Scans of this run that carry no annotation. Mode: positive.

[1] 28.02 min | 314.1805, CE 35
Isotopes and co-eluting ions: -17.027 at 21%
103.0459 (7), 120.9631 (100), 150.9503 (2), 159.8439 (3), 170.9528 (3), 182.8061 (3), 209.9026 (4), 211.1135 (2), 216.1149 (3), 218.0040 (8), 226.0729 (3), 229.1223 (6), 238.0376 (2), 243.0538 (3), 254.0339 (4), 261.2191 (6), 267.9798 (4), 269.8339 (10), 271.1240 (41), 277.9426 (4), 286.2142 (8), 290.2589 (4), 296.2970 (71), 297.1408 (12), 300.1080 (51)

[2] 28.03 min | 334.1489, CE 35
119.0408 (3), 120.9731 (6), 136.9784 (84), 190.0527 (5), 231.7876 (2), 243.9628 (3), 249.9173 (3), 263.0080 (3), 280.3237 (22), 280.9955 (100), 288.0677 (3), 289.0354 (3), 293.1977 (2), 298.2261 (6), 316.1094 (33), 317.3009 (3), 324.8955 (8)

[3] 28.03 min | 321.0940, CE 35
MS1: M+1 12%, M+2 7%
123.9366 (16), 148.0871 (25), 149.0990 (10), 156.0112 (14), 160.0137 (18), 163.1622 (16), 175.0939 (14), 177.8922 (17), 180.2008 (6), 182.2075 (25), 202.1606 (27), 219.2214 (7), 220.2332 (23), 221.2677 (35), 230.1088 (22), 246.2201 (15), 255.8341 (12), 263.0693 (22), 273.8470 (19), 275.9449 (100), 277.0705 (22), 285.1758 (10), 285.9993 (11), 289.9237 (10), 291.2532 (18), 294.2350 (14), 300.8215 (19), 303.0542 (25), 304.1637 (87), 305.2147 (52), 307.0011 (23), 315.9755 (18)

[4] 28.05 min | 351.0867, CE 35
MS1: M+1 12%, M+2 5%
170.9622 (14), 188.9457 (100)

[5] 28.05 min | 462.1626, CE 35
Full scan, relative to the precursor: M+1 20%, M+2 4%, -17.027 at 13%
166.0646 (7), 168.2070 (3), 179.0668 (7), 179.9387 (9), 183.2230 (7), 193.0098 (39), 193.9875 (9), 199.0490 (3), 207.0607 (28), 208.0158 (15), 209.1448 (9), 225.0718 (9), 251.2690 (5), 265.0540 (4), 298.1957 (6), 300.0963 (4), 314.3654 (11), 338.3542 (4), 376.0000 (6), 380.6549 (6), 383.1252 (4), 385.6936 (4), 391.1356 (5), 402.7946 (4), 407.9482 (5), 408.9533 (26), 416.4186 (5), 418.2288 (7), 425.2828 (13), 426.3065 (100), 426.9261 (70), 430.2158 (3), 439.6989 (4), 443.1614 (10), 444.2624 (36), 445.2187 (19)

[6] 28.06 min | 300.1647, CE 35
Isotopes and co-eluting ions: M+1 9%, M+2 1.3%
121.0512 (7), 121.9894 (2), 138.9945 (35), 205.0464 (3), 212.8463 (2), 241.0451 (5), 242.0892 (2), 247.1285 (9), 255.0515 (10), 265.1548 (5), 273.2231 (5), 283.0776 (38), 283.9012 (6), 286.0766 (100), 287.1506 (8)

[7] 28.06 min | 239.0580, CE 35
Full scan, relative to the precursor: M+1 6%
101.0535 (5), 133.0215 (5), 193.1254 (3), 220.9856 (100)

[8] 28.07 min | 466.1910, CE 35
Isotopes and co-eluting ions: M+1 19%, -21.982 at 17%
142.8634 (18), 160.9207 (47), 164.1906 (13), 165.0684 (52), 183.1181 (49), 183.9799 (53), 193.1658 (48), 232.8806 (16), 247.2205 (36), 269.0403 (79), 284.3456 (29), 285.8514 (27), 286.9461 (53), 291.2007 (87), 295.0968 (20), 306.1512 (22), 318.0553 (32), 320.0641 (25), 326.0433 (28), 332.1730 (50), 333.3244 (51), 348.1437 (23), 363.1108 (37), 379.2282 (15), 390.1131 (19), 398.0203 (13), 402.0594 (15), 403.8736 (65), 404.8091 (70), 407.3139 (25), 412.8257 (74), 421.7797 (55), 430.2266 (96), 448.1080 (100), 448.7863 (50), 457.7829 (22)

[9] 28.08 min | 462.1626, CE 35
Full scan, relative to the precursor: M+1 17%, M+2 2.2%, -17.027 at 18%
133.0235 (7), 177.1174 (8), 178.9829 (6), 180.0970 (8), 191.0198 (7), 192.9408 (67), 194.1691 (8), 207.0918 (46), 208.0358 (6), 208.9057 (6), 213.1089 (4), 225.1492 (3), 246.9949 (4), 261.2661 (3), 283.0952 (4), 298.1005 (4), 300.0843 (5), 314.3502 (11), 327.2989 (5), 360.2820 (3), 373.8407 (5), 376.3045 (14), 381.1692 (4), 390.1539 (10), 399.2440 (3), 400.2284 (3), 406.2372 (8), 408.7824 (20), 418.4876 (13), 425.9833 (68), 426.7070 (100), 443.1197 (14), 444.3755 (42), 445.2959 (4), 452.8747 (5), 453.4950 (9)

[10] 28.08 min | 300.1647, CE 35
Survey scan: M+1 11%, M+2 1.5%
121.0135 (20), 121.9394 (13), 139.0518 (35), 140.9904 (2), 145.1495 (2), 161.1151 (3), 162.9624 (5), 181.1229 (3), 205.0522 (2), 213.0399 (3), 220.2169 (2), 247.1352 (12), 255.1109 (10), 256.0825 (2), 259.1056 (3), 264.9566 (4), 269.2703 (4), 273.0142 (3), 283.2140 (47), 286.0541 (100), 287.1792 (10), 292.1720 (4)

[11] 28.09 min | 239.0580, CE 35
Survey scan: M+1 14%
101.0355 (5), 132.8907 (5), 193.0624 (2), 221.0340 (100)

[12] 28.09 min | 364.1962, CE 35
108.9787 (9), 127.0053 (12), 131.0653 (30), 137.0620 (15), 144.8796 (12), 149.0479 (89), 163.0446 (7), 167.1367 (80), 170.9324 (5), 179.1768 (4), 182.9071 (4), 183.9819 (4), 198.0299 (39), 200.8021 (47), 202.0117 (12), 205.2285 (5), 219.0114 (100), 224.1098 (4), 225.2629 (4), 229.0065 (8), 230.2482 (4), 247.1068 (10), 268.1439 (4), 272.0454 (6), 288.3382 (5), 293.1682 (5), 306.7461 (6), 317.9766 (27), 320.1002 (4), 328.2173 (4), 328.9602 (8), 331.2623 (7), 346.2879 (44), 347.2927 (5), 350.2384 (9), 355.2867 (38)

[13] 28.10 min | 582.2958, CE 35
182.8208 (16), 216.1761 (8), 285.1287 (22), 311.8582 (20), 332.2772 (19), 339.2938 (7), 385.0953 (7), 400.0191 (17), 403.0945 (11), 406.1860 (31), 413.3626 (13), 419.2751 (23), 419.9469 (34), 432.3413 (10), 434.3433 (46), 440.6645 (39), 441.2841 (50), 449.3910 (14), 450.3010 (38), 463.1982 (21), 473.6624 (11), 476.0006 (8), 505.9504 (9), 518.4542 (10), 535.9846 (41), 538.1372 (12), 551.9014 (8), 564.1730 (100), 566.1622 (15)

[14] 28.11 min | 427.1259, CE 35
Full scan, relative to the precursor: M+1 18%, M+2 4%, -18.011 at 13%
124.8371 (7), 167.1378 (4), 180.9613 (4), 231.1870 (3), 244.2937 (4), 245.1046 (5), 246.8647 (22), 260.9247 (8), 263.9143 (11), 264.9510 (63), 269.0803 (17), 276.1043 (4), 276.9876 (7), 279.1453 (5), 285.2555 (4), 293.2818 (7), 294.7442 (4), 322.9182 (8), 333.0731 (11), 334.1099 (15), 336.0027 (12), 337.1592 (15), 345.3833 (5), 346.2285 (6), 349.0726 (14), 350.9718 (75), 353.2461 (19), 361.8881 (46), 373.0682 (11), 383.0994 (10), 391.2479 (9), 396.4354 (4), 399.1913 (12), 408.9941 (100), 418.1916 (5), 418.8030 (8)

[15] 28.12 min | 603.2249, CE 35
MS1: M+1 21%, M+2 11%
235.1902 (3), 246.8481 (4), 253.1504 (4), 264.9186 (3), 280.9485 (4), 292.2432 (2), 293.2735 (6), 295.0968 (5), 297.2935 (2), 310.0876 (5), 321.0144 (9), 322.0751 (3), 338.0040 (10), 339.0762 (22), 365.1680 (8), 379.1995 (17), 384.9738 (4), 396.6672 (3), 400.9348 (4), 403.3708 (3), 405.3075 (3), 420.2894 (7), 423.3626 (7), 438.9591 (3), 441.1981 (12), 465.4074 (2), 472.5682 (6), 473.2198 (100), 474.4119 (5), 483.1824 (3), 487.5297 (6), 513.0784 (9), 528.3310 (3), 540.7467 (3), 555.3362 (5), 585.3403 (29)

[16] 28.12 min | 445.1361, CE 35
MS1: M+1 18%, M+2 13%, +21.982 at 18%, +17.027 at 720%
146.0951 (3), 163.1154 (3), 205.0281 (5), 216.1795 (10), 258.9426 (5), 261.0703 (6), 263.1525 (8), 269.1885 (10), 277.0089 (5), 283.1501 (44), 287.2774 (7), 294.8315 (3), 296.2017 (6), 297.1258 (9), 301.0820 (5), 305.2906 (6), 313.1658 (4), 323.3464 (6), 334.2555 (5), 345.3466 (16), 351.3193 (4), 355.1238 (12), 367.2116 (6), 379.4630 (7), 381.8483 (7), 383.0142 (7), 385.0555 (3), 389.1053 (5), 396.7461 (6), 399.3374 (12), 400.7711 (26), 401.4912 (18), 407.2601 (6), 409.1756 (10), 413.7738 (14), 427.1321 (100)

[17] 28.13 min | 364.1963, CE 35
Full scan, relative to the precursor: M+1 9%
127.1410 (4), 137.1323 (5), 148.9796 (78), 165.0958 (6), 167.1943 (20), 184.1188 (20), 185.0779 (8), 198.1231 (24), 201.0329 (28), 202.1846 (29), 218.9272 (100), 229.0965 (14), 246.9263 (7), 247.7335 (19), 250.0040 (7), 251.1415 (14), 257.2844 (4), 260.0957 (5), 262.0860 (8), 264.0916 (13), 279.2940 (7), 280.1729 (6), 286.2501 (6), 291.9051 (7), 292.8538 (8), 296.7783 (7), 299.2210 (16), 317.3141 (20), 318.2106 (14), 320.0213 (4), 322.0758 (4), 329.3077 (4), 331.3544 (4), 332.9767 (4), 346.0094 (37), 355.2788 (27)

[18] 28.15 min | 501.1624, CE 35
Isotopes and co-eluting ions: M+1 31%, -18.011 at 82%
162.9990 (12), 179.0735 (5), 219.1677 (10), 248.9353 (6), 255.1325 (7), 276.9131 (26), 287.1169 (100), 292.2815 (16), 293.0721 (13), 303.1161 (25), 304.1378 (8), 313.1709 (8), 321.3313 (19), 325.1946 (37), 339.1602 (6), 341.1373 (11), 345.0158 (10), 361.0412 (12), 369.2718 (9), 382.8703 (13), 401.1212 (11), 411.4692 (11), 412.9529 (6), 414.9959 (10), 421.2676 (9), 423.1971 (11), 425.2469 (19), 433.7080 (9), 434.9284 (6), 446.9702 (17), 455.1855 (14), 457.3144 (14), 465.1638 (25), 483.1246 (81), 485.9429 (14), 488.7589 (50)

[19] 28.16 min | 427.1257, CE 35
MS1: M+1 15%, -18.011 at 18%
145.0892 (3), 162.9178 (6), 173.0889 (3), 214.9592 (23), 231.1356 (6), 233.1593 (4), 243.9328 (3), 246.9628 (16), 250.9820 (5), 253.2977 (4), 260.7462 (6), 265.1510 (29), 293.3639 (7), 297.2906 (21), 305.1619 (19), 315.1723 (4), 320.9548 (9), 324.7815 (11), 327.0987 (3), 337.2759 (8), 339.3178 (6), 351.0290 (100), 361.0636 (4), 362.1428 (25), 362.7911 (9), 369.0240 (4), 373.1828 (3), 381.4047 (7), 383.3176 (5), 389.2574 (4), 391.1773 (31), 404.7484 (16), 406.3141 (13), 409.0785 (90), 412.8778 (7), 418.0848 (14)

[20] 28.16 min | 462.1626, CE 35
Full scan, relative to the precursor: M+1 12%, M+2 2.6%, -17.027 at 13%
167.0561 (22), 179.1429 (6), 181.0552 (5), 193.0650 (24), 195.1144 (4), 207.1395 (6), 213.1118 (10), 233.1781 (19), 251.8008 (14), 254.7626 (4), 257.3016 (5), 261.1634 (7), 272.8750 (5), 274.9590 (4), 281.1965 (5), 287.1242 (17), 298.8979 (5), 301.2564 (7), 310.8642 (6), 315.1429 (16), 329.1105 (20), 331.2668 (30), 363.0955 (8), 365.2998 (88), 375.0735 (4), 376.7253 (5), 401.3961 (5), 404.3878 (5), 409.4407 (7), 410.1974 (7), 417.1350 (19), 426.4538 (25), 427.3714 (100), 430.6591 (6), 444.3054 (4), 445.3666 (41)

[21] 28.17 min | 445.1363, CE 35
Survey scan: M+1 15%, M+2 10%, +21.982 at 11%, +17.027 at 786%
160.9796 (18), 197.0010 (18), 202.2016 (9), 216.2400 (26), 217.1701 (28), 219.2179 (7), 253.3046 (11), 255.0954 (11), 265.0609 (17), 269.1786 (10), 282.2781 (7), 283.0855 (41), 293.0627 (9), 297.1541 (8), 305.0464 (27), 307.1348 (6), 314.9015 (13), 327.0605 (22), 340.6630 (8), 345.1674 (10), 346.3619 (15), 347.2563 (12), 356.9247 (6), 367.0450 (6), 374.1691 (7), 385.4015 (27), 391.1615 (17), 399.3136 (6), 403.4376 (10), 412.9111 (6), 421.4573 (5), 426.3077 (8), 427.2047 (100), 435.8122 (19)

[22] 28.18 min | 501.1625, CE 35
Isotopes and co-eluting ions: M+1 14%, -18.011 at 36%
162.9641 (17), 197.1750 (8), 216.8583 (9), 219.0315 (25), 223.1116 (8), 247.2913 (10), 262.9735 (18), 279.7221 (8), 287.1970 (98), 303.1420 (22), 304.0822 (7), 313.1794 (16), 321.2459 (8), 323.3359 (10), 324.8872 (23), 337.1425 (9), 339.1133 (32), 362.9306 (20), 365.2974 (8), 369.0141 (11), 371.2518 (6), 372.8839 (7), 385.0370 (10), 387.2637 (16), 401.1679 (18), 419.3310 (14), 442.8253 (8), 443.5197 (9), 447.2840 (15), 450.7433 (10), 455.1921 (30), 460.4237 (13), 469.2947 (8), 479.7372 (33), 483.2112 (100), 489.0689 (37)

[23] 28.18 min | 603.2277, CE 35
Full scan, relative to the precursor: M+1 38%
187.7938 (4), 232.9151 (4), 239.0903 (18), 247.1327 (5), 293.1691 (14), 306.2752 (15), 309.3471 (4), 311.0005 (17), 312.7289 (5), 319.1553 (7), 324.3503 (6), 359.1636 (6), 361.4410 (5), 365.2216 (33), 383.2804 (6), 389.1412 (5), 405.3586 (6), 415.1132 (20), 417.2789 (6), 423.2741 (28), 440.2697 (12), 441.1678 (45), 471.0674 (14), 473.1238 (100), 487.3156 (9), 505.5560 (8), 508.9211 (5), 511.1371 (7), 523.3598 (5), 541.5272 (11), 557.3425 (7), 559.2243 (13), 567.1954 (6), 567.7962 (9), 585.1111 (56), 590.8893 (15)

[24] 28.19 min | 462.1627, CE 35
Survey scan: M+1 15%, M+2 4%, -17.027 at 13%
167.1024 (23), 190.9131 (7), 192.8744 (11), 194.0101 (10), 195.1919 (10), 207.0039 (15), 208.9937 (11), 218.9716 (7), 237.9009 (8), 275.0041 (19), 279.2644 (15), 281.1040 (8), 287.0500 (35), 301.1532 (22), 315.0788 (49), 317.1931 (14), 319.2322 (12), 323.1984 (11), 329.2141 (11), 331.3617 (47), 341.1057 (15), 347.2786 (25), 362.1483 (8), 364.3257 (9), 365.3400 (100), 372.3723 (10), 373.3252 (7), 391.2827 (11), 398.8498 (13), 409.8037 (28), 413.9307 (15), 415.0727 (7), 417.0454 (17), 418.4720 (7), 419.4055 (9), 445.2208 (79)

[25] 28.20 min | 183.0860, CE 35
68.9317 (4), 99.0603 (2), 110.9915 (3), 128.9683 (10), 137.1001 (3), 141.9740 (7), 146.9685 (56), 155.0564 (2), 164.9781 (100)

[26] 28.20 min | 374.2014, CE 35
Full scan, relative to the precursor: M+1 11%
195.1571 (100), 356.1424 (9), 356.8903 (27), 364.9775 (4)

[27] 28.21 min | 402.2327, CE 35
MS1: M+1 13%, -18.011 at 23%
132.9659 (3), 177.0300 (2), 195.1231 (100)

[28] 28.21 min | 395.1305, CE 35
150.9906 (4), 170.8501 (7), 187.0123 (4), 197.1295 (6), 202.9260 (10), 231.0932 (10), 232.0655 (9), 233.1813 (84), 247.1758 (12), 253.0818 (7), 258.8446 (4), 259.8319 (4), 261.1771 (6), 262.9166 (15), 264.9947 (28), 272.0267 (6), 273.3034 (7), 281.0457 (4), 287.2643 (4), 289.2487 (5), 295.0577 (4), 297.2152 (4), 307.1468 (7), 311.0695 (12), 314.0143 (4), 341.2414 (4), 344.7531 (6), 349.1201 (27), 350.1913 (4), 350.9964 (6), 359.2375 (20), 372.2187 (11), 376.2031 (15), 377.2185 (100), 378.2221 (7), 386.4008 (6)

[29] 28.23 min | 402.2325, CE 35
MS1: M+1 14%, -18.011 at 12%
133.0603 (3), 194.9730 (100)

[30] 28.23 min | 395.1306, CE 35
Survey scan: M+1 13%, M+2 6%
156.8941 (9), 173.0680 (4), 178.8693 (4), 200.9978 (5), 212.9567 (11), 231.9244 (9), 233.0969 (90), 248.8789 (5), 253.2418 (12), 262.8807 (15), 264.1062 (9), 266.7832 (5), 272.7865 (8), 281.2360 (7), 289.0009 (7), 291.0885 (8), 311.0675 (6), 312.0628 (8), 317.2371 (4), 323.1608 (11), 324.2647 (4), 327.1236 (16), 329.0713 (4), 340.2670 (8), 344.2393 (6), 345.2328 (9), 348.9841 (21), 351.1922 (23), 358.3587 (12), 359.2390 (15), 360.1200 (10), 363.2816 (18), 376.0492 (14), 377.1270 (100), 379.2375 (11), 385.7823 (15)

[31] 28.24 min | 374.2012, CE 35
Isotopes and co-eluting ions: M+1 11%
195.0247 (100), 356.7832 (38)

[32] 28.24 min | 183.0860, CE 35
98.9232 (3), 111.0055 (3), 129.0014 (10), 136.9359 (2), 141.9968 (7), 146.9345 (59), 164.9561 (100)

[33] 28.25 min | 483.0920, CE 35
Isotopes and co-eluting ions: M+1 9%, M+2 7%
306.9905 (100), 321.1501 (2), 367.2516 (4), 465.2627 (4)

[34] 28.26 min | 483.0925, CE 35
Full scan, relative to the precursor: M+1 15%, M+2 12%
307.0278 (100), 367.2791 (5), 439.4128 (3), 465.2762 (6)

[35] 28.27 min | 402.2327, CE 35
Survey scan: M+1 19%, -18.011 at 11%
133.0863 (3), 177.0052 (2), 195.0930 (100), 196.1235 (58), 385.0669 (3)

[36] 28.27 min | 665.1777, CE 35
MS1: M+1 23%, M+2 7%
233.1213 (13), 239.2044 (17), 247.2936 (14), 275.0194 (15), 285.0038 (32), 302.9743 (24), 327.1974 (25), 343.0436 (14), 349.0378 (13), 361.1945 (10), 377.2879 (18), 387.4081 (14), 413.1851 (12), 417.6609 (17), 418.9983 (16), 435.3602 (15), 455.3938 (14), 473.0574 (30), 480.7265 (20), 489.5306 (31), 491.2020 (100), 503.4078 (64), 513.1618 (11), 531.3049 (11), 533.2537 (13), 541.2473 (21), 546.1974 (10), 549.3405 (27), 551.0726 (75), 580.8875 (12), 608.2272 (11), 611.4206 (16), 621.3882 (19), 630.0719 (9), 646.7999 (44), 647.4287 (73)

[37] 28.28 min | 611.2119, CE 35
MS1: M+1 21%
185.0098 (3), 215.0360 (3), 229.1333 (2), 233.2136 (7), 241.9014 (3), 246.9729 (18), 250.9920 (17), 252.9322 (3), 265.0664 (10), 286.8986 (2), 320.9535 (5), 323.0500 (3), 339.2475 (2), 341.0231 (5), 406.3226 (2), 409.0547 (8), 412.9587 (2), 427.2698 (4), 431.2747 (3), 441.4461 (4), 449.1694 (25), 455.0204 (37), 463.4647 (3), 467.0765 (2), 473.1941 (28), 477.2538 (4), 481.2245 (6), 491.1391 (15), 497.0179 (9), 527.1644 (7), 539.1921 (15), 557.1721 (4), 563.2131 (4), 575.0217 (34), 588.8071 (3), 593.1140 (100)

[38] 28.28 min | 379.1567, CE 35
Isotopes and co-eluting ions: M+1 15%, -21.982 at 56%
217.0707 (100), 218.1224 (2), 361.1770 (3)

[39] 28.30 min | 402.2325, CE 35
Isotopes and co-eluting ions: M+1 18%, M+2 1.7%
132.9648 (3), 195.0646 (100), 196.0021 (51)

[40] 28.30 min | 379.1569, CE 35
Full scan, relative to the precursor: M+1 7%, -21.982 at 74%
217.0647 (100), 218.1104 (3), 361.1238 (3)

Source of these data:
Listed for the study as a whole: Petroselinum crispum, blank sample
Mass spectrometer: LTQ-FT (Thermo Fisher Scientific)
Sample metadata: organism: Petroselinum crispum; treatment: greenhouse grown, 15N labeled; tissue: shoot
Dataset: LC-MS analysis of parsley
